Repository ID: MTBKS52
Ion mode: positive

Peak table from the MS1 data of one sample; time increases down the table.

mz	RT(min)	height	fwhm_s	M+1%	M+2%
483.846	0.71	5.1e1	4	-	-
582.885	0.71	4.9e1	4	-	-
451.896	0.71	4.9e1	3	-	-
327.893	0.71	4.5e1	3	-	-
446.817	0.71	3.9e1	4	-	-
105.004	0.71	3.5e1	4	-	-
263.928	0.71	3.3e1	3	-	-
110.317	0.71	3.3e1	3	-	-
898.780	0.71	2.9e1	3	-	-
110.680	0.71	2.6e1	3	-	-
840.835	0.71	2.6e1	2	-	-
354.930	0.71	2.3e1	3	-	-
599.810	0.71	2.1e1	3	-	-
884.809	0.71	2.0e1	3	-	-
214.915	0.72	9.0e1	4	-	-
296.938	0.72	7.7e1	3	-	-
702.792	0.72	7.5e1	4	-	-
611.878	0.72	7.4e1	4	-	-
703.781	0.72	5.8e1	2	55	-
442.869	0.72	5.6e1	3	-	-
100.025	0.72	5.1e1	5	-	-
482.845	0.72	4.5e1	3	-	-
726.855	0.72	4.4e1	3	-	-
682.830	0.72	3.7e1	2	-	-
752.841	0.72	3.7e1	4	-	-
243.013	0.72	3.3e1	3	-	-
475.776	0.72	3.1e1	3	40	-
265.927	0.72	2.8e1	3	-	-
115.988	0.72	2.7e1	3	-	-
843.806	0.72	2.4e1	3	-	-
186.959	0.72	2.1e1	3	-	-
570.838	0.72	2.0e1	3	-	-
537.879	0.72	2.0e1	3	-	-
112.968	0.73	1.0e2	4	-	-
527.871	0.73	8.8e1	4	-	-
680.820	0.73	3.4e1	4	-	-
232.924	0.73	3.0e1	4	-	-
368.871	0.73	2.6e1	5	-	-
215.913	0.74	7.4e1	5	-	-
481.853	0.74	4.9e1	4	-	-
123.040	0.74	4.5e1	5	-	-
130.018	0.74	3.1e1	3	-	-
369.872	0.74	2.6e1	3	-	-
1178.375	0.79	6.2e1	4	-	-
928.484	0.80	7.6e1	2	-	-
187.028	0.83	1.0e2	3	-	-
167.020	0.83	9.9e1	2	-	-
296.062	0.83	9.1e1	3	-	-
166.913	0.83	6.9e1	3	-	-
446.750	0.84	9.1e1	4	-	-
336.943	0.84	5.1e1	5	-	-
223.972	0.85	4.9e1	2	-	-
176.889	0.85	4.0e1	5	-	-
149.063	0.85	9.1e1	3	-	-
131.052	0.85	9.0e1	3	-	-
298.988	0.85	5.2e1	4	-	-
320.962	0.86	3.6e1	4	-	-
358.919	0.86	2.1e1	4	-	-
252.976	0.87	4.3e1	3	-	-
120.068	0.91	6.0e1	3	-	-
111.043	0.91	5.8e1	2	-	-
427.092	0.91	5.3e1	3	-	-
193.068	0.91	4.6e1	3	-	-
652.226	0.92	9.8e1	2	-	-
1192.378	0.92	5.6e1	3	-	-
115.037	0.92	4.2e1	4	-	-
152.055	0.93	1.0e2	2	-	-
219.096	0.93	9.0e1	3	-	-
850.254	0.93	9.0e1	2	55	-
679.199	0.93	8.9e1	3	-	-
885.247	0.93	7.9e1	3	-	-
1021.311	0.93	6.8e1	2	-	-
1227.368	0.93	5.3e1	3	-	-
338.095	0.93	4.9e1	3	-	-
109.028	0.93	4.6e1	3	-	-
541.127	0.93	4.1e1	4	-	-
1569.462	0.93	3.8e1	3	-	-
187.107	0.93	3.5e1	3	-	-
360.147	0.93	3.0e1	3	-	-
1228.349	0.93	2.8e1	2	-	-
279.042	0.94	1.0e2	3	-	-
136.058	0.94	9.0e1	2	-	-
514.118	0.94	8.7e1	4	-	-
835.242	0.94	7.9e1	2	-	-
484.109	0.94	7.8e1	4	-	-
265.012	0.94	7.2e1	7	-	-
1578.477	0.94	6.6e1	2	122	-
448.164	0.94	6.6e1	2	-	-
441.096	0.94	6.4e1	4	-	-
1579.970	0.94	6.2e1	3	-	-
133.059	0.94	5.7e1	9	-	-
1193.362	0.94	4.3e1	2	-	-
451.048	0.94	4.2e1	4	-	-
493.138	0.94	3.9e1	2	-	-
709.214	0.94	2.5e1	3	-	-
643.165	0.95	9.5e1	4	38	-
696.207	0.95	8.7e1	3	-	-
337.085	0.95	7.6e1	3	-	-
576.089	0.95	6.6e1	5	-	-
1543.360	0.95	6.3e1	5	-	-
322.080	0.95	6.2e1	3	-	-
525.658	0.95	5.8e1	3	-	-
381.541	0.95	5.6e1	3	-	-
175.114	0.95	5.2e1	11	-	-
475.170	0.95	5.1e1	5	-	-
558.088	0.95	4.6e1	3	-	-
712.184	0.95	4.6e1	3	61	-
174.077	0.95	4.3e1	3	-	-
106.049	0.95	2.7e1	5	-	-
134.043	0.96	6.2e1	12	-	-
382.315	0.96	5.7e1	4	-	-
1203.223	0.96	3.4e1	6	-	-
354.101	0.96	3.4e1	7	-	-
264.021	0.96	5.9e1	4	-	-
837.121	0.96	5.6e1	9	-	-
499.111	0.96	4.5e1	2	-	-
157.011	0.96	3.8e1	8	-	-
305.135	0.96	2.9e1	7	-	-
1581.255	0.97	3.9e1	4	-	-
143.034	0.97	2.0e1	5	-	-
169.013	0.98	8.2e1	2	-	-
227.014	0.99	8.2e1	3	-	-
1239.174	0.99	4.5e1	5	-	-
995.036	1.00	2.6e1	5	-	-
553.056	1.01	3.3e1	5	-	-
247.043	1.01	7.6e1	7	-	-
462.172	1.01	2.0e1	4	-	-
501.026	1.02	5.3e1	5	-	-
543.126	1.02	2.8e1	3	-	-
490.178	1.03	8.6e1	6	-	-
776.102	1.03	4.6e1	8	54	-
499.105	1.03	3.4e1	4	-	-
861.101	1.03	2.6e1	6	-	-
230.990	1.03	2.0e1	4	-	-
738.151	1.04	3.9e1	4	-	-
463.058	1.04	3.9e1	8	23	-
836.117	1.04	3.3e1	9	-	-
261.042	1.05	4.6e1	3	-	-
739.155	1.05	4.3e1	6	-	-
127.037	1.05	4.3e1	19	-	-
495.012	1.06	4.5e1	6	-	-
396.027	1.07	7.0e1	4	35	-
265.014	1.07	3.8e1	4	-	-
531.059	1.07	2.3e1	3	-	-
275.991	1.08	4.4e1	9	-	-
455.109	1.09	2.3e1	3	-	-
279.039	1.09	2.1e1	5	-	-
265.009	1.13	3.3e1	6	-	-
247.040	1.15	8.6e1	5	-	-
531.066	1.15	2.6e1	4	-	-
322.962	1.15	2.1e1	3	-	-
129.015	1.17	2.3e1	4	-	-
396.026	1.18	3.6e1	4	-	-
230.988	1.19	3.6e1	8	-	-
148.060	1.20	9.3e1	12	-	-
148.058	1.22	7.4e1	6	-	-
242.987	1.22	3.0e1	4	-	-
589.056	1.22	2.5e1	3	-	-
275.991	1.23	3.5e1	11	-	-
215.015	1.23	2.5e1	11	-	-
276.118	1.23	7.7e1	4	-	-
141.958	1.25	2.1e1	5	-	-
396.032	1.29	3.7e1	5	-	-
277.102	1.29	7.1e1	3	-	-
490.164	1.29	2.3e1	3	-	-
514.126	1.30	5.9e1	3	-	-
495.009	1.30	3.1e1	8	-	-
460.201	1.31	3.9e1	5	-	-
543.115	1.32	5.3e1	3	-	-
136.063	1.32	3.4e1	5	-	-
217.129	1.33	1.0e2	3	-	-
146.089	1.33	7.7e1	2	-	-
219.098	1.34	5.8e1	3	-	-
112.051	1.34	4.6e1	3	-	-
189.037	1.34	3.2e1	9	-	-
338.094	1.34	3.1e1	5	-	-
115.038	1.34	2.6e1	14	-	-
141.962	1.34	2.2e1	7	-	-
124.039	1.34	4.8e1	5	-	-
129.019	1.34	4.4e1	10	-	-
113.030	1.35	2.9e1	4	-	-
175.112	1.35	2.2e1	4	-	-
185.005	1.36	6.4e1	5	-	-
263.016	1.37	6.8e1	4	-	-
263.011	1.40	4.4e1	6	-	-
104.053	1.40	4.5e1	7	-	-
307.031	1.40	2.1e1	6	-	-
275.990	1.41	2.4e1	4	-	-
175.023	1.42	2.3e1	6	-	-
147.076	1.43	3.3e1	12	-	-
133.031	1.44	9.7e1	6	-	-
123.056	1.44	2.7e1	6	-	-
308.082	1.46	2.2e1	4	-	-
230.988	1.47	2.4e1	5	-	-
141.019	1.49	6.6e1	5	-	-
244.989	1.49	2.7e1	5	-	-
463.978	1.49	2.3e1	3	-	-
449.965	1.50	8.8e1	4	-	-
143.033	1.50	7.2e1	5	-	-
141.015	1.50	6.6e1	4	-	-
